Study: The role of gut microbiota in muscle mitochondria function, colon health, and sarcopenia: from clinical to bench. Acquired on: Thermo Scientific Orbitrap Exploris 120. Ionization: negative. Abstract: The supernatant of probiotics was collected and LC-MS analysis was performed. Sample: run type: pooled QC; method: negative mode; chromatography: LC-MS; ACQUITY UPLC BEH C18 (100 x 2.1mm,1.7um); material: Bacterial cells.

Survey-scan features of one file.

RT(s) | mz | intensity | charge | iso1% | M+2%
251 | 603.3 | 1.2e5 | - | - | -
251 | 539.2 | 1.1e5 | - | - | -
251 | 333.1 | 2.0e6 | - | - | -
251 | 304.1 | 1.5e6 | - | - | -
251 | 263.0 | 8.4e5 | - | - | -
251 | 497.1 | 7.2e5 | 1 | 20 | -
251 | 572.2 | 6.1e5 | - | - | -
251 | 339.0 | 5.9e5 | 1 | 15 | -
251 | 847.4 | 2.5e5 | 1 | 37 | -
251 | 504.2 | 2.4e5 | - | - | -
251 | 447.1 | 2.3e5 | - | - | -
251 | 343.2 | 1.9e5 | - | - | -
251 | 437.6 | 1.9e5 | - | - | -
251 | 847.9 | 1.7e5 | - | - | -
251 | 827.3 | 1.5e5 | - | - | -
251 | 660.3 | 1.5e5 | - | - | -
251 | 867.4 | 1.5e5 | - | - | -
251 | 499.7 | 1.3e5 | - | - | -
251 | 641.3 | 1.1e5 | - | - | -
251 | 493.2 | 9.4e4 | - | - | -
252 | 327.6 | 1.5e6 | - | - | -
252 | 365.1 | 1.1e6 | 1 | 14 | -
252 | 503.7 | 4.8e5 | - | - | -
252 | 373.1 | 3.9e5 | - | - | -
252 | 446.2 | 3.8e5 | - | - | -
252 | 245.0 | 2.1e5 | - | - | -
252 | 567.8 | 1.8e5 | - | - | -
252 | 700.3 | 1.8e5 | 1 | 27 | -
252 | 589.2 | 1.8e5 | - | - | -
252 | 562.2 | 1.7e5 | - | - | -
252 | 798.9 | 1.1e5 | - | - | -
253 | 274.1 | 2.0e6 | - | - | -
253 | 246.1 | 8.7e5 | - | - | -
253 | 429.1 | 6.6e5 | 1 | 29 | -
253 | 496.2 | 4.1e5 | - | - | -
253 | 446.6 | 3.8e5 | - | - | -
253 | 447.2 | 3.8e5 | - | - | -
253 | 282.0 | 3.3e5 | - | - | -
253 | 629.3 | 3.3e5 | - | - | -
253 | 647.8 | 2.5e5 | - | - | -
253 | 650.3 | 2.4e5 | - | - | -
253 | 781.4 | 1.8e5 | - | - | -
253 | 648.3 | 1.7e5 | - | - | -
253 | 717.3 | 1.3e5 | - | - | -
253 | 614.3 | 1.2e5 | - | - | -
253 | 549.2 | 2.2e6 | 1 | 28 | -
253 | 734.3 | 2.0e6 | 1 | 37 | 10
253 | 232.1 | 1.6e6 | - | - | -
253 | 544.2 | 9.8e5 | - | - | -
253 | 300.0 | 9.4e5 | - | - | -
253 | 385.2 | 7.7e5 | - | - | -
253 | 397.0 | 4.9e5 | - | - | -
253 | 351.1 | 3.9e5 | - | - | -
253 | 608.3 | 3.8e5 | - | - | -
253 | 509.7 | 3.0e5 | - | - | -
253 | 189.0 | 2.9e5 | - | - | -
253 | 311.0 | 2.8e5 | - | - | -
253 | 507.7 | 2.1e5 | - | - | -
253 | 335.1 | 2.1e5 | - | - | -
253 | 609.8 | 1.8e5 | - | - | -
253 | 271.6 | 1.8e5 | - | - | -
253 | 489.7 | 1.5e5 | - | - | -
253 | 719.4 | 1.3e5 | - | - | -
253 | 610.3 | 1.3e5 | - | - | -
253 | 466.2 | 1.0e5 | - | - | -
253 | 508.2 | 9.9e4 | - | - | -
253 | 858.9 | 9.6e4 | - | - | -
254 | 319.1 | 1.5e6 | 1 | 14 | -
254 | 392.7 | 1.4e6 | - | - | -
254 | 395.1 | 9.4e5 | 1 | 14 | -
254 | 417.2 | 6.8e5 | - | - | -
254 | 298.1 | 5.8e5 | - | - | -
254 | 548.2 | 5.6e5 | - | - | -
254 | 303.1 | 5.5e5 | - | - | -
254 | 393.2 | 5.2e5 | - | - | -
254 | 786.4 | 5.2e5 | 1 | 33 | -
254 | 305.1 | 5.2e5 | - | - | -
254 | 596.3 | 3.0e5 | - | - | -
254 | 469.3 | 2.8e5 | - | - | -
254 | 461.7 | 1.9e5 | - | - | -
254 | 596.8 | 1.8e5 | - | - | -
254 | 384.2 | 1.6e5 | - | - | -
254 | 271.1 | 1.3e5 | - | - | -
255 | 476.2 | 2.0e6 | 1 | 23 | -
255 | 317.1 | 9.7e5 | - | - | -
255 | 230.1 | 9.1e5 | 1 | 8 | -
255 | 404.1 | 5.9e5 | - | - | -
255 | 598.3 | 5.8e5 | - | - | -
255 | 244.0 | 5.3e5 | - | - | -
255 | 458.0 | 4.3e5 | - | - | -
255 | 391.2 | 3.2e5 | - | - | -
255 | 685.3 | 3.0e5 | - | - | -
255 | 457.2 | 3.0e5 | - | - | -
255 | 639.3 | 2.7e5 | 1 | 35 | -
255 | 280.1 | 2.6e5 | - | - | -
255 | 249.0 | 2.2e5 | - | - | -
255 | 427.2 | 2.1e5 | - | - | -
255 | 667.3 | 1.8e5 | - | - | -
255 | 426.1 | 1.8e5 | - | - | -
255 | 783.4 | 1.7e5 | 1 | 59 | -
255 | 633.3 | 1.7e5 | 1 | 37 | -
255 | 431.7 | 1.7e5 | - | - | -
255 | 214.1 | 1.6e5 | - | - | -
255 | 366.6 | 1.5e5 | - | - | -
255 | 470.2 | 1.5e5 | - | - | -
255 | 458.5 | 1.5e5 | - | - | -
255 | 391.7 | 1.1e5 | - | - | -
255 | 623.3 | 1.1e5 | - | - | -
255 | 452.2 | 9.7e4 | - | - | -
255 | 469.6 | 9.5e4 | - | - | -
255 | 236.0 | 2.1e6 | 1 | 8 | 5
255 | 386.1 | 1.6e6 | 1 | 14 | -
255 | 260.0 | 1.6e6 | - | - | -
255 | 276.1 | 8.6e5 | - | - | -
255 | 490.2 | 7.1e5 | 1 | 23 | -
255 | 519.3 | 5.8e5 | 1 | 21 | -
255 | 290.1 | 5.6e5 | - | - | -
255 | 301.1 | 5.3e5 | - | - | -
255 | 287.1 | 4.9e5 | - | - | -
255 | 352.1 | 4.0e5 | - | - | -
255 | 228.1 | 3.6e5 | - | - | -
255 | 519.8 | 3.6e5 | - | - | -
255 | 184.1 | 2.8e5 | - | - | -
255 | 329.0 | 2.5e5 | - | - | -
255 | 469.2 | 2.5e5 | - | - | -
255 | 626.8 | 2.4e5 | - | - | -
255 | 207.0 | 2.2e5 | - | - | -
255 | 455.7 | 2.1e5 | - | - | -
255 | 775.3 | 2.1e5 | 1 | 47 | -
255 | 535.2 | 2.0e5 | - | - | -
255 | 627.3 | 1.6e5 | - | - | -
255 | 775.8 | 1.5e5 | - | - | -
255 | 456.2 | 1.2e5 | - | - | -
255 | 469.7 | 1.1e5 | - | - | -
255 | 535.7 | 1.0e5 | - | - | -
255 | 718.3 | 1.0e5 | - | - | -
256 | 262.1 | 1.3e6 | - | - | -
256 | 347.2 | 8.3e5 | - | - | -
256 | 361.1 | 7.6e5 | - | - | -
256 | 308.6 | 6.3e5 | - | - | -
256 | 383.0 | 6.0e5 | - | - | -
256 | 288.0 | 5.6e5 | - | - | -
256 | 302.1 | 5.3e5 | - | - | -
256 | 510.2 | 4.7e5 | - | - | -
256 | 357.1 | 4.0e5 | - | - | -
256 | 715.3 | 3.8e5 | 1 | 35 | -
256 | 422.1 | 3.4e5 | 1 | 21 | -
256 | 291.1 | 3.4e5 | - | - | -
256 | 381.1 | 3.0e5 | - | - | -
256 | 510.7 | 2.6e5 | - | - | -
256 | 256.1 | 1.9e5 | - | - | -
256 | 182.0 | 1.9e5 | - | - | -
256 | 428.7 | 1.8e5 | - | - | -
256 | 329.1 | 1.7e5 | - | - | -
256 | 357.6 | 1.6e5 | - | - | -
256 | 453.1 | 1.4e5 | - | - | -
256 | 168.0 | 9.7e4 | - | - | -
257 | 618.3 | 2.3e6 | 1 | 38 | 8
257 | 441.7 | 2.0e6 | 1 | 14 | -
257 | 442.2 | 1.0e6 | 1 | 26 | -
257 | 273.1 | 6.4e5 | - | - | -
257 | 884.4 | 6.2e5 | 1 | 43 | -
257 | 401.1 | 6.0e5 | - | - | -
257 | 341.1 | 5.4e5 | - | - | -
257 | 218.0 | 4.9e5 | - | - | -
257 | 219.1 | 3.5e5 | - | - | -
257 | 652.1 | 3.4e5 | 1 | 23 | -
257 | 325.5 | 2.9e5 | - | - | -
257 | 865.4 | 2.6e5 | 1 | 51 | -
257 | 524.2 | 2.0e5 | - | - | -
257 | 269.1 | 1.9e5 | - | - | -
257 | 309.1 | 1.7e5 | - | - | -
257 | 561.2 | 1.6e5 | - | - | -
257 | 349.1 | 1.5e5 | - | - | -
257 | 400.2 | 1.5e5 | - | - | -
257 | 495.7 | 1.5e5 | - | - | -
257 | 338.1 | 1.3e5 | - | - | -
257 | 326.1 | 1.0e5 | - | - | -
257 | 401.7 | 9.7e4 | - | - | -
258 | 545.2 | 8.3e5 | 1 | 25 | -
258 | 199.0 | 7.1e5 | - | - | -
258 | 306.1 | 5.5e5 | - | - | -
258 | 599.3 | 5.5e5 | 1 | 29 | -
258 | 257.1 | 5.1e5 | - | - | -
258 | 403.6 | 3.9e5 | - | - | -
258 | 808.3 | 3.5e5 | 1 | 37 | -
258 | 599.8 | 3.0e5 | - | - | -
258 | 372.1 | 3.0e5 | - | - | -
258 | 370.2 | 2.7e5 | - | - | -
258 | 283.3 | 2.7e5 | 1 | 26 | -
258 | 242.1 | 2.2e5 | - | - | -
258 | 483.1 | 1.5e5 | - | - | -
258 | 608.8 | 1.5e5 | - | - | -
258 | 91.0 | 1.4e5 | - | - | -
258 | 741.4 | 1.2e5 | 1 | 36 | -
258 | 364.1 | 1.2e5 | - | - | -
258 | 522.2 | 9.4e4 | - | - | -
258 | 531.2 | 2.6e6 | 1 | 24 | 4
258 | 567.3 | 1.5e6 | - | - | -
258 | 354.1 | 8.3e5 | - | - | -
258 | 293.0 | 7.3e5 | - | - | -
258 | 255.2 | 4.4e5 | 1 | 21 | -
258 | 501.2 | 4.4e5 | - | - | -
258 | 616.3 | 3.6e5 | - | - | -
258 | 489.1 | 3.3e5 | - | - | -
258 | 720.3 | 3.1e5 | 1 | 33 | 17
258 | 446.1 | 2.9e5 | - | - | -
258 | 374.1 | 2.6e5 | - | - | -
258 | 637.3 | 2.5e5 | - | - | -
258 | 512.7 | 2.1e5 | - | - | -
258 | 647.3 | 2.0e5 | - | - | -
258 | 602.2 | 1.7e5 | - | - | -
258 | 936.4 | 1.7e5 | 1 | 36 | -
258 | 682.3 | 1.5e5 | 1 | 40 | -
258 | 513.2 | 1.4e5 | - | - | -
258 | 467.7 | 1.4e5 | - | - | -
258 | 625.2 | 1.3e5 | - | - | -
258 | 851.4 | 1.2e5 | - | - | -
258 | 707.3 | 1.2e5 | - | - | -
258 | 400.7 | 1.1e5 | - | - | -
258 | 603.7 | 9.7e4 | - | - | -
258 | 682.8 | 9.5e4 | - | - | -
259 | 292.1 | 1.3e6 | - | - | -
259 | 459.1 | 6.5e5 | - | - | -
259 | 376.1 | 6.2e5 | - | - | -
259 | 1094.5 | 4.7e5 | 1 | 55 | -
259 | 736.3 | 3.5e5 | 1 | 41 | -
259 | 330.1 | 3.3e5 | - | - | -
259 | 367.6 | 2.5e5 | - | - | -
259 | 411.7 | 2.1e5 | - | - | -
259 | 473.2 | 1.9e5 | - | - | -
259 | 661.3 | 1.8e5 | - | - | -
259 | 572.2 | 1.5e5 | - | - | -
259 | 427.7 | 1.5e5 | - | - | -
259 | 749.4 | 1.4e5 | - | - | -
259 | 527.1 | 1.4e5 | - | - | -
259 | 212.1 | 1.2e5 | - | - | -
259 | 624.2 | 1.2e5 | - | - | -
259 | 468.2 | 9.4e4 | - | - | -
259 | 534.2 | 9.4e4 | - | - | -
260 | 261.1 | 2.1e6 | - | - | -
260 | 346.1 | 1.9e6 | - | - | -
260 | 604.2 | 1.6e6 | 1 | 23 | 6
260 | 243.1 | 1.6e6 | - | - | -
260 | 476.2 | 1.2e6 | - | - | -
260 | 279.0 | 1.1e6 | - | - | -
260 | 187.0 | 7.7e5 | - | - | -
260 | 125.0 | 6.4e5 | - | - | -
260 | 457.5 | 5.1e5 | - | - | -
260 | 301.6 | 5.1e5 | - | - | -
260 | 348.1 | 4.4e5 | - | - | -
260 | 235.0 | 4.2e5 | - | - | -
260 | 204.0 | 3.8e5 | - | - | -
260 | 557.2 | 3.8e5 | - | - | -
260 | 514.2 | 3.3e5 | 1 | 51 | -
260 | 461.1 | 3.2e5 | - | - | -
260 | 540.3 | 2.9e5 | - | - | -
260 | 332.1 | 2.6e5 | - | - | -
260 | 750.3 | 2.3e5 | - | - | -
260 | 632.2 | 2.2e5 | - | - | -
260 | 792.3 | 1.9e5 | 1 | 54 | -
260 | 540.8 | 1.7e5 | - | - | -
260 | 582.2 | 1.7e5 | - | - | -
260 | 487.2 | 1.6e5 | - | - | -
260 | 145.0 | 1.6e5 | - | - | -
260 | 702.3 | 1.4e5 | - | - | -
260 | 374.7 | 1.1e5 | - | - | -
260 | 403.1 | 1.1e5 | - | - | -
260 | 489.2 | 1.1e5 | - | - | -
260 | 274.1 | 1.6e6 | - | - | -
260 | 430.2 | 8.4e5 | - | - | -
260 | 691.2 | 7.1e5 | 1 | 31 | -
260 | 779.9 | 6.8e5 | 1 | 35 | -
260 | 780.4 | 4.7e5 | - | - | -
260 | 563.2 | 2.4e5 | - | - | -
260 | 389.1 | 1.9e5 | - | - | -
260 | 841.4 | 1.5e5 | - | - | -
260 | 618.8 | 1.5e5 | - | - | -
261 | 189.0 | 9.5e5 | - | - | -
261 | 295.0 | 8.2e5 | - | - | -
261 | 433.2 | 6.8e5 | - | - | -
261 | 117.0 | 4.1e5 | - | - | -
261 | 477.5 | 3.1e5 | - | - | -
261 | 517.2 | 2.3e6 | 1 | 29 | -
261 | 217.0 | 1.1e6 | - | - | -
261 | 746.4 | 7.9e5 | - | - | -
261 | 629.1 | 6.6e5 | - | - | -
261 | 372.7 | 6.6e5 | - | - | -
261 | 258.1 | 4.2e5 | - | - | -
261 | 317.1 | 4.1e5 | - | - | -
261 | 213.0 | 3.5e5 | - | - | -
261 | 283.3 | 3.3e5 | - | - | -
262 | 273.0 | 2.6e6 | - | - | -
262 | 85.0 | 2.1e6 | - | - | -
262 | 169.0 | 1.9e6 | - | - | -
262 | 131.0 | 1.4e6 | - | - | -
262 | 405.0 | 6.8e5 | - | - | -
262 | 255.2 | 5.6e5 | - | - | -
262 | 155.0 | 5.1e5 | - | - | -
262 | 503.1 | 3.7e5 | - | - | -
262 | 473.7 | 3.5e5 | - | - | -
262 | 241.1 | 3.3e5 | - | - | -
262 | 507.0 | 2.5e5 | - | - | -
262 | 601.0 | 1.9e5 | - | - | -
263 | 245.1 | 9.9e5 | - | - | -
263 | 311.0 | 7.3e5 | - | - | -
263 | 359.2 | 6.9e5 | - | - | -
263 | 412.9 | 4.9e5 | - | - | -
263 | 471.0 | 3.7e5 | - | - | -
263 | 425.0 | 2.6e5 | - | - | -
263 | 202.1 | 9.5e5 | - | - | -
263 | 201.0 | 7.2e5 | - | - | -
263 | 318.1 | 5.6e5 | - | - | -
263 | 282.2 | 3.1e5 | - | - | -
264 | 296.0 | 1.6e6 | - | - | -
264 | 475.7 | 7.5e5 | - | - | -
264 | 645.2 | 7.1e5 | - | - | -
264 | 185.0 | 2.7e5 | - | - | -
264 | 289.0 | 2.2e5 | - | - | -
264 | 591.1 | 2.0e5 | - | - | -
265 | 174.9 | 7.4e5 | - | - | -
265 | 597.2 | 6.4e5 | - | - | -
265 | 292.9 | 6.1e5 | - | - | -
265 | 402.2 | 4.8e5 | - | - | -
265 | 314.9 | 3.6e5 | - | - | -
265 | 672.2 | 6.3e5 | - | - | -
265 | 158.9 | 4.2e5 | - | - | -
265 | 179.0 | 3.8e5 | - | - | -
265 | 618.2 | 2.2e5 | - | - | -
266 | 389.1 | 1.0e6 | - | - | -
266 | 730.8 | 6.6e5 | - | - | -
266 | 335.6 | 5.8e5 | - | - | -
266 | 628.1 | 4.6e5 | - | - | -
266 | 731.3 | 4.1e5 | - | - | -
266 | 430.2 | 3.7e5 | - | - | -
266 | 816.8 | 3.4e5 | - | - | -
266 | 408.2 | 3.4e5 | - | - | -
266 | 617.2 | 3.0e5 | - | - | -
266 | 687.3 | 1.1e5 | - | - | -
267 | 547.7 | 2.0e6 | - | - | -
267 | 335.2 | 8.7e5 | - | - | -
267 | 429.7 | 6.8e5 | - | - | -
267 | 604.2 | 5.4e5 | - | - | -
267 | 477.1 | 4.3e5 | - | - | -
267 | 596.2 | 4.2e5 | - | - | -
267 | 637.3 | 3.8e5 | - | - | -
267 | 637.8 | 3.5e5 | - | - | -
267 | 661.3 | 3.0e5 | - | - | -
267 | 648.3 | 1.8e5 | - | - | -
267 | 788.9 | 1.3e5 | - | - | -
267 | 525.2 | 1.1e5 | - | - | -
267 | 700.3 | 1.0e5 | - | - | -
267 | 660.8 | 4.1e5 | 1 | 42 | -
267 | 341.1 | 3.8e5 | - | - | -
267 | 567.2 | 3.3e5 | - | - | -
267 | 333.1 | 3.1e5 | - | - | -
267 | 601.8 | 2.6e5 | - | - | -
267 | 647.8 | 2.4e5 | - | - | -
267 | 449.2 | 2.1e5 | - | - | -
267 | 524.7 | 2.0e5 | - | - | -
267 | 567.7 | 1.9e5 | - | - | -
267 | 611.1 | 1.7e5 | - | - | -
267 | 423.1 | 1.2e5 | - | - | -
268 | 503.2 | 1.3e6 | - | - | -
268 | 601.1 | 9.0e5 | 1 | 25 | -
268 | 473.1 | 4.3e5 | - | - | -
268 | 436.2 | 2.8e5 | 1 | 37 | -
268 | 837.4 | 2.4e5 | - | - | -
268 | 836.9 | 2.4e5 | 1 | 79 | -
268 | 704.3 | 1.8e5 | - | - | -
268 | 521.2 | 1.6e5 | - | - | -
268 | 745.3 | 1.1e5 | - | - | -
268 | 431.2 | 9.7e4 | - | - | -
269 | 425.1 | 1.1e6 | 1 | 16 | -
269 | 357.0 | 6.9e5 | - | - | -
269 | 252.6 | 6.7e5 | - | - | -
269 | 442.2 | 2.9e5 | - | - | -
269 | 275.1 | 2.7e5 | - | - | -
269 | 497.1 | 2.4e5 | - | - | -
269 | 205.0 | 2.2e5 | - | - | -
269 | 600.3 | 2.0e5 | - | - | -
269 | 513.2 | 1.4e5 | - | - | -
269 | 492.2 | 1.4e5 | - | - | -
269 | 442.7 | 1.2e5 | - | - | -
269 | 552.3 | 9.2e4 | - | - | -
269 | 333.5 | 7.3e5 | - | - | -
269 | 668.1 | 4.5e5 | - | - | -
269 | 548.8 | 3.9e5 | - | - | -
269 | 364.2 | 2.3e5 | - | - | -
269 | 626.3 | 2.0e5 | - | - | -
269 | 509.2 | 1.8e5 | - | - | -
269 | 560.2 | 1.3e5 | - | - | -
269 | 579.6 | 1.1e5 | - | - | -
270 | 336.6 | 1.5e6 | - | - | -
270 | 762.8 | 9.1e5 | - | - | -
270 | 771.2 | 8.2e5 | 1 | 31 | -
270 | 467.2 | 4.5e5 | - | - | -
270 | 255.2 | 4.4e5 | - | - | -
270 | 412.1 | 3.7e5 | - | - | -
270 | 519.7 | 3.1e5 | - | - | -
